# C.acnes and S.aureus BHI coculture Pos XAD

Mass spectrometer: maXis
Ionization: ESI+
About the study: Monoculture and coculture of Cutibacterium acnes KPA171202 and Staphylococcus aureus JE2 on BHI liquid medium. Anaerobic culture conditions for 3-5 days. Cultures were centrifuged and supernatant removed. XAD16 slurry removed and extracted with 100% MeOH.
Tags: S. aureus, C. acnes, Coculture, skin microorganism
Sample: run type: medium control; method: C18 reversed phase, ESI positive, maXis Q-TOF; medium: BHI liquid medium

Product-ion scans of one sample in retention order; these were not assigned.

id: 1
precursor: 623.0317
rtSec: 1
moz: [540.0057,623.0317,477.9876,558.0173,475.9919,393.9702,455.9865,413.9747,415.9711,541.0101,331.9518,351.9589,289.9430,457.9822]
height: [100,97,37,36,22,21,21,14,14,12,12,7,7,6]

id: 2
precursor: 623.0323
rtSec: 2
moz: [623.0320,540.0061,477.9890,558.0169,393.9694,475.9935,455.9865,415.9721,413.9767,331.9528,541.0074,351.9591,289.9416,457.9835]
height: [100,100,38,37,21,21,20,14,13,12,11,9,7,5]

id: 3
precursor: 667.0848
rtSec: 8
moz: [622.0261,623.0345,540.0010,558.0142,477.9781,475.9915,455.9879,415.9819,624.0215]
height: [100,18,10,5,4,3,3,3,2]

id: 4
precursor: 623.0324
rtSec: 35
moz: [540.0056,623.0323,477.9881,558.0168,475.9923,393.9685,455.9864,413.9762,415.9714,541.0097,351.9580,331.9531,289.9421,457.9851]
height: [100,93,40,35,24,24,22,15,15,14,12,11,7,5]

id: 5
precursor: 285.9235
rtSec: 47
moz: [110.0722,231.1230,211.1177,156.0769,235.1176,228.1444,253.1284,207.1241,176.1175,162.1002,185.1014,129.1016,238.1661,249.0987]
height: [100,61,60,56,54,33,20,17,16,10,10,10,10,9]

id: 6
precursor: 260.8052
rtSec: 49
moz: [110.0712,156.0763,235.1180,207.1230,162.1018,253.1268,166.0613,112.0865,129.1042,217.1077,236.1188,249.1446,157.1051,232.1190]
height: [100,63,63,30,15,12,12,12,10,10,9,9,8,7]

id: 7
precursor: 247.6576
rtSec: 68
moz: [231.1232,110.0713,229.1538,176.1182,221.1383,235.1183,232.1242,183.1480,166.0599,148.0584,156.0763,112.0853,129.1018,238.1652]
height: [100,76,34,27,27,23,14,13,13,10,9,9,9,6]

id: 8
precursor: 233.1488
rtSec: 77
moz: [110.0711,162.1011,207.1243,217.1091,152.0680,166.0581,110.0244,202.9634,99.0926,136.0737,138.0673,129.1016,198.0761,212.9475]
height: [100,21,12,12,8,7,7,6,5,5,5,4,4,4]

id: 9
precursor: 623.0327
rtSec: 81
moz: [623.0317,540.0059,477.9882,558.0175,393.9694,475.9940,455.9861,413.9740,415.9720,541.0121,331.9521,351.9576,353.9518,457.9802]
height: [100,96,38,30,26,23,20,13,13,11,11,7,7,6]

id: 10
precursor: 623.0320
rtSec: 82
moz: [540.0052,623.0328,477.9891,558.0162,393.9703,475.9922,455.9858,413.9752,415.9728,331.9534,541.0068,351.9588,457.9795,289.9440]
height: [100,99,41,31,23,22,17,16,13,10,10,10,7,5]

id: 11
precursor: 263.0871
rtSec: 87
moz: [204.0868,197.0891,141.0668,130.0477,168.0641,110.0707,186.0760,100.0362,112.0826,169.0638,222.0941,157.0657,185.0510,148.0585]
height: [100,76,31,26,24,22,17,16,13,12,11,11,11,11]

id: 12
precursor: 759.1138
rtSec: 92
moz: [622.0301,121.0645,623.0383,138.0912,540.0035,122.0693]
height: [100,30,11,10,5,4]

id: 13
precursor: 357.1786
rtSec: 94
moz: [187.1061,171.0788,244.1267,143.0818,110.0713,181.0945,286.1519,155.0821,127.0849,209.0866,225.0985,188.1060,355.1960,129.1011]
height: [100,26,24,24,23,18,15,15,14,13,13,11,10,10]

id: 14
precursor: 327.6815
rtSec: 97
moz: [110.0713,227.1141,129.1017,156.0770,175.1191,155.0803,136.0750,209.0984,298.1405,197.0997,187.1077,127.0858,308.1722,213.1221]
height: [100,80,38,18,15,12,12,12,10,10,9,9,9,8]

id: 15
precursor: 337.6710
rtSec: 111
moz: [203.1009,129.1016,143.1200,166.0542,225.0996,258.1446,195.1117,240.1333,213.1228,136.0748,185.0950,187.1034,130.1033,241.1354]
height: [100,92,64,64,49,41,41,39,39,39,38,36,28,27]

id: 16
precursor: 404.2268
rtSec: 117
moz: [244.1286,147.0760,231.1238,227.1027,266.1617,130.0493,266.1257,245.1296,351.1408,249.1354,323.1428,299.1694,155.0920,129.1033]
height: [100,41,30,30,19,13,12,12,11,11,10,9,9,9]

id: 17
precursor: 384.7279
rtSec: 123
moz: [187.1067,110.0708,231.1227,212.1036,254.1597,183.1483,156.0777,169.1315,272.1632,283.1755,155.0820,129.1019,127.0874,226.1488]
height: [100,94,77,64,58,35,34,30,30,29,27,26,26,22]

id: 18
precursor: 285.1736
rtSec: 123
moz: [229.1000,253.1646,183.1485,203.1035,181.0975,110.0710,129.1030,254.1673,271.1227,185.1643,185.1001,270.1904,175.1116,201.1045]
height: [100,70,49,49,27,21,18,18,15,15,13,13,13,12]

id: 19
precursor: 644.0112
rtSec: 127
moz: [486.2189,644.0148,487.2182,171.0773,187.1095,457.2033,488.2081,284.1238,244.1274,373.1690,414.1962,244.1636,143.0800,129.1019]
height: [100,82,59,57,50,43,36,34,32,30,26,25,23,21]

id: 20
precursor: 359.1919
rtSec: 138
moz: [189.0862,183.1487,143.1172,129.1030,136.0743,190.0869,130.0493,171.0756,110.0718,147.0786,261.1434,141.1015,127.0869,175.1183]
height: [100,16,14,7,5,5,4,4,4,3,3,3,3,2]

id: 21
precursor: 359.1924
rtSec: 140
moz: [189.0865,183.1475,143.1158,129.1028,190.0894,136.0772,211.1442,261.1426,112.0859,130.0497,156.0765,175.1194,110.0731,184.1522]
height: [100,25,23,11,9,5,4,4,3,3,3,3,3,2]

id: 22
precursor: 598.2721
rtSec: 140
moz: [244.1276,159.0760,339.2003,187.0688,515.2231,262.1004,414.1995,430.2274,511.2498,598.2738,147.0758,240.1346,329.1566,361.1692]
height: [100,60,36,34,34,33,32,26,22,21,20,19,19,17]

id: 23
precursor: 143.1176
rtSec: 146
moz: [113.0290,112.0207,126.0384,114.0308,99.0300,130.0419,98.0097,115.0518,96.0437]
height: [100,26,15,8,6,6,5,5,5]

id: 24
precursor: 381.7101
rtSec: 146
moz: [136.0755,215.1372,129.1018,239.1489,240.1324,181.0970,147.0426,239.1146,119.0496,137.0772,216.1402,351.1625,343.2334,367.2091]
height: [100,45,31,22,21,15,9,9,9,7,6,6,6,5]

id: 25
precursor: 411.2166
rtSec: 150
moz: [187.1072,368.2030,311.1809,155.0821,340.2074,228.1331,136.0757,171.0763,244.1285,188.1102,357.1733,294.1559,219.1353,211.1060]
height: [100,27,18,13,12,10,9,8,8,8,8,7,7,7]

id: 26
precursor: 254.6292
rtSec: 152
moz: [110.0715,120.0797,111.0717,167.0662,195.1126,227.1124,231.1206,156.0792,252.1537,197.1312,166.0624,251.1436,175.1189,136.0735]
height: [100,26,21,12,10,10,9,9,8,8,8,7,7,7]

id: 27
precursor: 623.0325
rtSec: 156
moz: [540.0059,623.0318,477.9892,558.0182,393.9695,475.9922,455.9854,413.9753,415.9741,331.9522,541.0115,351.9593,289.9410,457.9832]
height: [100,99,36,35,26,24,17,15,12,12,11,8,6,5]

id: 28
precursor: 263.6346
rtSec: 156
moz: [110.0714,227.1128,209.1033,143.1173,156.0769,166.0610,234.1218,251.1472,244.1648,111.0742,228.1157,120.0791,245.1427,181.1076]
height: [100,85,13,11,10,9,9,8,8,8,8,7,6,6]

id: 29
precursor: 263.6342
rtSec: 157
moz: [110.0713,227.1130,209.1024,244.1658,166.0611,143.1169,181.1082,228.1143,251.1493,234.1223,156.0763,223.1544,111.0772,120.0811]
height: [100,65,21,11,11,10,10,8,8,6,6,5,5,5]

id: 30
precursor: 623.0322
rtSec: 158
moz: [623.0323,540.0054,477.9885,558.0167,393.9678,475.9927,455.9854,413.9768,541.0103,415.9718,351.9600,331.9543,290.9245,287.9455]
height: [100,93,39,32,24,19,17,14,13,11,8,7,6,5]

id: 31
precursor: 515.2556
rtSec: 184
moz: [270.1915,302.1326,211.1426,186.1227,271.1933,244.1643,155.0826,127.0866,110.0707,129.1006,205.0833,253.1646,267.0738,181.0953]
height: [100,38,31,16,15,11,9,9,8,6,6,6,5,5]

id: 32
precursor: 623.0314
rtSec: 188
moz: [540.0063,623.0322,477.9890,558.0173,475.9925,393.9713,455.9857,415.9727,413.9784,331.9527,541.0104,457.9859,351.9561,353.9546]
height: [100,88,37,36,22,21,17,15,14,9,9,8,6,5]

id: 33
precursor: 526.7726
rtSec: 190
moz: [203.1014,223.1541,341.2165,251.1503,361.1956,110.0691,204.1045,379.2075,342.2199,244.1632,362.1973,501.2219,155.0856,129.0995]
height: [100,33,21,17,13,11,10,9,8,7,7,6,6,6]

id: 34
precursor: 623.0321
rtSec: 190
moz: [623.0322,540.0057,558.0148,477.9891,393.9704,475.9941,455.9864,415.9717,413.9805,541.0112,331.9524,289.9430,351.9588,269.9335]
height: [100,88,30,30,21,18,17,15,10,10,8,7,6,5]

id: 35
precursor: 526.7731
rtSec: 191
moz: [203.1019,223.1562,251.1509,110.0723,361.2010,341.2174,244.1292,224.1582,204.1060,379.2051,187.1077,239.1471,226.1184,178.1339]
height: [100,29,20,12,11,11,9,6,6,6,6,6,6,5]

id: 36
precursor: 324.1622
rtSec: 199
moz: [272.1345,273.1375,200.1503,229.1533,183.1484,213.0862,271.1507,255.1085,112.0858,210.0890,129.1018,227.1139,254.1258,110.0705]
height: [100,17,12,12,10,8,7,7,6,5,5,4,4,4]

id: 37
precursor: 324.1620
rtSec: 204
moz: [272.1345,273.1377,200.1501,229.1539,213.0868,183.1479,178.0896,210.0887,255.1079,271.1499,269.1610,254.1236,183.1239,112.0867]
height: [100,11,9,9,8,7,7,7,6,6,5,4,4,4]

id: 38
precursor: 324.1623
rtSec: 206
moz: [272.1348,273.1376,229.1538,178.0897,200.1501,213.0868,183.1485,210.0884,271.1501,255.1078,292.1621,269.1593,183.1244,112.0870]
height: [100,11,10,8,8,8,7,7,6,5,4,4,4,4]

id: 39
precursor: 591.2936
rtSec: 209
moz: [332.1447,223.1544,591.2937,235.0922,251.1500,185.0918,110.0713,424.7159,333.1474,361.1963,379.2074,157.0966,425.2163,314.1348]
height: [100,41,32,27,24,22,19,17,16,12,10,10,8,7]

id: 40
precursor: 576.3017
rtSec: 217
moz: [314.1698,217.1173,363.1763,266.1239,315.1695,235.1184,576.3020,419.7186,573.3139,500.2355,405.7207,155.0917,110.0714,420.2206]
height: [100,43,23,20,18,13,13,12,11,8,8,6,6,6]

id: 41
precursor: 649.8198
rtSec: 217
moz: [314.1694,217.1175,649.8192,388.1676,315.1722,493.2365,413.1599,493.7370,285.1002,388.6694,573.3120,646.3283,647.3300,479.2385]
height: [100,30,25,18,16,14,10,9,9,7,7,6,6,5]

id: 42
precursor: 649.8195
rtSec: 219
moz: [314.1700,217.1178,315.1725,388.1688,649.8202,493.2362,413.1610,285.1003,493.7369,388.6679,573.3123,647.2746,363.1776,647.3267]
height: [100,31,17,15,14,9,9,9,6,5,5,5,5,4]

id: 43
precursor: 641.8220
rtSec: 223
moz: [314.1698,217.1171,641.8218,315.1727,269.1056,380.1706,397.1639,485.2393,363.1771,573.3124,485.7406,380.6724,235.1177,471.2416]
height: [100,32,21,17,17,17,14,12,9,9,7,6,6,6]

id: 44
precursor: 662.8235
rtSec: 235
moz: [662.8236,203.1020,231.0969,605.2935,346.1240,472.2169,253.1287,660.3115,314.1706,110.0714,475.1660,245.0764,116.0707,605.7924]
height: [100,51,27,23,22,21,19,17,17,16,16,14,12,11]

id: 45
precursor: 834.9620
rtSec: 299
moz: [229.1539,244.1283,377.1808,440.2488,292.1290,421.1713,790.4104,834.9634,215.1385,832.4577,230.1148,428.2120,344.1803,831.4612]
height: [100,77,70,53,46,40,35,33,30,30,29,27,25,25]

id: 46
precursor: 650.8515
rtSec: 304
moz: [230.1130,201.1223,300.1912,337.2217,365.2167,594.3237,231.1158,173.1277,213.0870,609.3415,245.1280,183.1489,463.2545,244.1280]
height: [100,26,26,20,18,12,11,10,10,9,6,5,5,5]

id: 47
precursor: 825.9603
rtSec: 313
moz: [344.1803,725.4194,583.3233,726.4221,707.4080,227.1019,626.3502,345.1839,230.1127,331.1599,708.4095,584.3268,296.1958,395.2641]
height: [100,67,33,26,25,23,20,19,16,15,13,12,10,10]

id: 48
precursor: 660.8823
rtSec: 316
moz: [344.1804,227.1019,583.3233,296.1958,197.1275,345.1837,199.1072,395.2637,455.2637,229.1173,342.1799,584.3268,169.1332,247.1283]
height: [100,41,29,28,18,17,17,16,12,11,10,10,8,7]

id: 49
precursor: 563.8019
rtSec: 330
moz: [230.1133,261.1595,337.2224,289.1537,229.1544,183.1480,213.0851,245.1264,365.2165,217.1317,399.2034,162.0920,252.1324,155.0813]
height: [100,31,29,27,25,18,16,15,14,13,12,11,10,10]

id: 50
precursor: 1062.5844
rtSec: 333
moz: [852.4833,638.3509,853.4880,848.4540,639.3530,537.3041,409.2450,519.2911,849.4547,215.1381,308.1957,620.3434,245.1122,391.2333]
height: [100,99,47,39,36,30,22,21,20,20,15,14,11,11]

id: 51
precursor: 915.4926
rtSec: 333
moz: [383.2280,245.1129,229.1542,289.1541,627.3492,384.2308,274.0915,261.1584,583.3213,386.2060,286.1762,217.1319,344.1781,244.1273]
height: [100,56,46,40,25,22,20,20,19,15,15,13,12,12]

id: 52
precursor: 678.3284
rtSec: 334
moz: [229.1538,440.2489,534.2181,199.0712,212.1022,647.3014,230.1569,270.1066,244.1288,535.2238,516.2083,167.0816,441.2534,185.0918]
height: [100,25,25,22,19,15,13,10,9,7,7,6,6,5]

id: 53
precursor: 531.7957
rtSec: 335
moz: [215.1383,229.1537,183.1124,275.1751,409.2445,183.1489,216.1408,211.1429,308.1932,272.1587,195.1114,391.2311,169.1341,312.1910]
height: [100,50,16,11,10,10,9,9,8,7,6,6,5,5]

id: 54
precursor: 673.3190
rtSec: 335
moz: [244.1283,267.1332,147.0763,245.1299,227.1023,268.1364,670.4095,229.1539,130.0497,226.1183]
height: [100,27,15,13,7,4,4,3,3,2]

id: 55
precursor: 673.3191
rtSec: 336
moz: [244.1284,267.1329,147.0759,245.1311,227.1022,268.1360,229.1555,670.4059,130.0490,226.1168]
height: [100,27,18,13,7,4,3,3,2,2]

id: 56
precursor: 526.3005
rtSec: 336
moz: [229.1541,215.1381,312.1689,395.2282,227.1528,267.1339,230.1573,413.2180,522.3036,245.1130,171.0922,284.1740,526.3013,183.1481]
height: [100,22,21,19,17,15,13,13,11,10,10,8,8,7]

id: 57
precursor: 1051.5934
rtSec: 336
moz: [1051.5944,245.1130,583.3253,827.4307,229.1532,344.1818,244.1274,828.4335,584.3251,455.2647,342.1816,360.1926,227.1026,215.1383]
height: [100,14,11,8,6,5,4,3,3,3,3,2,2,2]

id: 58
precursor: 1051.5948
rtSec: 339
moz: [583.3224,827.4307,1051.5948,245.1132,828.4324,455.2652,229.1535,344.1805,584.3257,244.1285,360.1895,807.4778,342.1788,215.1380]
height: [100,80,77,62,38,32,30,29,26,19,17,17,15,14]

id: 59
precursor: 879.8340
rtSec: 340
moz: [344.1806,304.1490,583.3243,679.3788,227.1023,411.1880,245.1130,453.2462,229.1557,345.1843,638.3481,360.1903,584.3246,340.1588]
height: [100,61,38,24,18,18,17,16,16,15,15,13,13,13]

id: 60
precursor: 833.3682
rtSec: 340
moz: [260.1239,229.1535,326.2052,411.1874,245.1150,244.1284,340.1522,344.1813,215.1387,261.1234,383.1954,211.1429,360.1904,230.1137]
height: [100,45,44,43,26,24,22,19,18,16,14,13,13,13]

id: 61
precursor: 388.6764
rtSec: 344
moz: [203.1022,197.1277,136.0752,340.1489,225.1235,198.1307,185.0918,341.1530,204.1050,229.1162,159.0779,383.1921,312.1515,137.0780]
height: [100,88,74,54,42,11,10,10,8,8,6,6,6,4]

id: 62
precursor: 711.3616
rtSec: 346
moz: [428.2127,429.2157,331.1598,673.3376,323.1702,698.3876,229.1541,599.3166,226.1176,617.3275,674.3386,212.1389,526.2692,278.1488]
height: [100,24,23,21,19,18,16,15,9,9,9,8,8,8]

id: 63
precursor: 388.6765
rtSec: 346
moz: [197.1276,203.1014,136.0748,340.1490,225.1225,229.0975,185.0916,184.0753,198.1302,204.1040,341.1479,383.1924,137.0787,312.1534]
height: [100,94,72,59,45,26,13,12,12,11,8,7,7,7]

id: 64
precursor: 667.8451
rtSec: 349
moz: [341.1805,244.1287,342.1847,599.3190,278.1499,245.1311,526.2677,391.2331,296.1590,617.3279,419.2273,120.0804,229.1532,209.0911]
height: [100,54,19,10,10,9,9,7,6,6,6,5,5,5]

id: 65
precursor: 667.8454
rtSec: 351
moz: [341.1801,244.1284,342.1839,245.1300,526.2671,278.1490,599.3191,665.3258,395.2275,120.0808,229.1539,296.1582,419.2309,391.2343]
height: [100,55,19,10,9,9,9,7,6,6,6,5,5,5]

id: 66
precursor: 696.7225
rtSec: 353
moz: [245.1125,583.3230,217.1188,342.1811,201.1228,246.1156,584.3257,267.1332,455.2636,229.1546,638.3503,472.2886,380.2179,244.1298]
height: [100,35,20,16,14,13,12,12,12,10,8,8,7,6]

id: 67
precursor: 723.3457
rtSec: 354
moz: [229.1542,439.2912,440.2495,212.1024,534.2191,440.2919,280.2011,360.1399,289.1025,230.1571,379.1967,441.2532,647.3029,561.3403]
height: [100,51,37,22,22,20,18,16,15,15,15,9,8,8]

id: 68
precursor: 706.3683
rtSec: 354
moz: [230.1130,411.2231,383.2278,365.2176,337.2221,594.3245,609.3392,231.1150,574.2868,412.2267,312.1538,213.0863,610.3409,595.3272]
height: [100,43,26,24,20,19,17,13,13,10,9,8,7,6]

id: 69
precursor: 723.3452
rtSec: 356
moz: [229.1537,440.2497,439.2912,212.1022,534.2189,289.1020,360.1377,230.1566,720.3605,280.2002,379.1949,244.1278,647.3040,441.2522]
height: [100,35,30,24,21,17,16,12,11,8,8,7,7,6]

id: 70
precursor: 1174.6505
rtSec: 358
moz: [344.1813,926.4980,927.5034,583.3243,345.1839,472.2377,376.1851,632.3067,747.3757,245.1123,584.3234,594.3220,928.5126,769.3594]
height: [100,57,25,25,21,14,13,12,11,9,9,7,5,5]

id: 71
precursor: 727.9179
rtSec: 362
moz: [244.1286,229.1532,230.1121,440.2456,245.1137,344.1810,383.2240,437.2010,169.1347,215.1377,409.2088,583.3226,550.2808,133.0873]
height: [100,68,26,25,22,18,16,15,14,14,14,12,12,12]

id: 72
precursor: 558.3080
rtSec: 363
moz: [236.1389,219.1124,215.1380,151.0498,237.1384,163.0495,229.1525,264.1332,537.3026,216.1427,308.1930,211.1425,220.1131,183.1483]
height: [100,48,43,23,17,15,15,12,9,7,7,7,7,6]

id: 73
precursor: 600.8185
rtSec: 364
moz: [383.2274,229.1539,411.2228,247.1176,286.1746,275.1127,384.2303,245.1280,217.1333,312.1541,211.1428,183.1489,399.2021,360.1902]
height: [100,67,32,22,19,19,19,18,17,17,15,12,11,11]

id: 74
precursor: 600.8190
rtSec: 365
moz: [383.2271,229.1537,411.2227,384.2322,286.1760,312.1544,245.1285,247.1185,217.1326,275.1125,360.1903,211.1436,136.0754,399.2006]
height: [100,76,29,24,22,21,20,16,16,15,14,13,11,11]

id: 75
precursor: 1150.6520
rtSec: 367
moz: [583.3239,926.4993,927.5017,807.4771,584.3250,1150.6537,455.2643,808.4775,344.1805,928.5031,472.2402,342.1814,225.1583,679.4152]
height: [100,96,48,44,37,33,24,23,19,16,15,12,11,9]

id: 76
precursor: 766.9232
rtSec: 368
moz: [508.2758,344.1807,409.2066,583.3233,607.3449,381.2118,227.1021,509.2788,584.3260,480.2808,345.1833,310.1390,410.2113,608.3477]
height: [100,96,71,66,40,30,27,26,23,22,17,16,16,15]

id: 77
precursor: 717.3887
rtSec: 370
moz: [245.1126,508.2761,583.3221,409.2071,381.2129,607.3438,584.3263,455.2633,509.2809,480.2811,246.1158,410.2104,310.1394,169.1329]
height: [100,44,42,39,17,16,16,13,13,12,11,10,10,10]

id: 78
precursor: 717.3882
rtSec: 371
moz: [245.1123,583.3227,508.2758,409.2069,381.2120,584.3266,607.3447,509.2788,480.2809,169.1331,455.2649,310.1393,246.1154,410.2088]
height: [100,48,47,44,19,17,15,14,13,12,12,11,11,10]

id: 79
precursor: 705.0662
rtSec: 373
moz: [245.1130,229.1536,583.3245,440.2488,375.1379,226.1532,244.1289,254.1470,428.2112,246.1157,342.1818,534.2209,638.3497,455.2621]
height: [100,63,24,21,18,17,16,13,13,13,12,12,12,12]

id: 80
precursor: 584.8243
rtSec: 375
moz: [230.1128,360.1907,331.2003,303.2058,263.1379,337.2215,231.1183,399.2021,213.0860,183.1481,365.2163,361.1939,245.1266,217.1324]
height: [100,51,38,31,24,19,17,15,15,13,12,11,9,9]

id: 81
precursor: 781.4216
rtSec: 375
moz: [344.1804,229.1538,536.2697,437.2011,583.3231,244.1288,635.3412,215.1382,584.3267,537.2748,227.1008,230.1135,166.0871,409.2061]
height: [100,59,58,53,51,31,29,28,25,25,23,22,22,22]

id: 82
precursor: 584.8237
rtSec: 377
moz: [360.1902,230.1137,263.1386,283.1062,255.1105,229.1542,331.2017,133.0856,337.2231,231.1194,183.1483,227.1091,361.1938,380.1613]
height: [100,86,40,31,26,26,24,20,20,19,18,16,15,14]

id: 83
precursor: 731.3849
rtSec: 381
moz: [245.1126,229.1536,583.3235,437.2000,536.2698,440.2481,212.1008,246.1144,409.2081,584.3287,455.2626,537.2727,344.1811,508.2735]
height: [100,53,45,43,30,25,16,15,15,14,13,11,11,11]

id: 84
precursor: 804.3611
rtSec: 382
moz: [375.1371,229.1531,527.2802,430.2286,323.1675,212.1400,376.1386,230.1114,360.1917,226.1170,489.2116,244.1289,263.1414,215.1371]
height: [100,46,43,30,29,26,20,19,19,18,17,16,15,15]

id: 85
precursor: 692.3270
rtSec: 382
moz: [229.1540,245.1128,227.0638,440.2485,583.3234,298.1029,534.2188,212.1036,215.1378,427.2531,230.1574,638.3522,244.1285,647.3000]
height: [100,67,44,29,24,23,20,17,17,15,15,13,12,11]

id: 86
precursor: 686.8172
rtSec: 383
moz: [229.1535,245.1132,353.2291,440.2488,212.1024,583.3239,230.1572,354.2326,215.1375,534.2175,647.3086,230.1133,453.1628,384.1367]
height: [100,39,35,31,19,15,14,13,13,12,11,9,9,9]

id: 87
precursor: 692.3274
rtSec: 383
moz: [245.1126,229.1537,583.3245,227.0653,638.3490,440.2487,406.1934,455.2620,215.1375,342.1783,298.1027,212.1019,246.1142,584.3263]
height: [100,61,27,24,20,18,15,13,13,13,12,11,11,10]

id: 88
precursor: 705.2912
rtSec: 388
moz: [375.1358,428.2145,331.1612,226.1176,323.1698,376.1378,429.2153,229.1543,212.1385,195.1145,133.0867,314.1329,250.0929,217.0806]
height: [100,68,60,28,23,22,21,17,17,16,15,14,12,12]

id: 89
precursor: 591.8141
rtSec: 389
moz: [230.1134,345.1794,337.2224,154.1223,213.0858,399.2014,182.1175,183.1487,231.1174,365.2162,317.1840,351.1694,217.1329,323.1736]
height: [100,23,19,16,13,12,12,12,11,10,9,8,8,7]

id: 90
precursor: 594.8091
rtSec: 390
moz: [230.1123,351.1693,231.1156,337.2219,345.1806,213.0867,399.1999,323.1740,365.2173,154.1232,183.1488,182.1177,217.1329,133.0842]
height: [100,18,16,16,15,13,13,12,12,11,9,9,9,6]

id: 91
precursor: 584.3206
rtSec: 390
moz: [231.1231,259.1180,183.1481,211.1438,164.0460,232.1268,229.1559,133.0851,212.1461,116.0713,260.1189,356.1721,120.0805,326.2063]
height: [100,63,63,49,18,16,14,13,11,11,10,9,9,8]
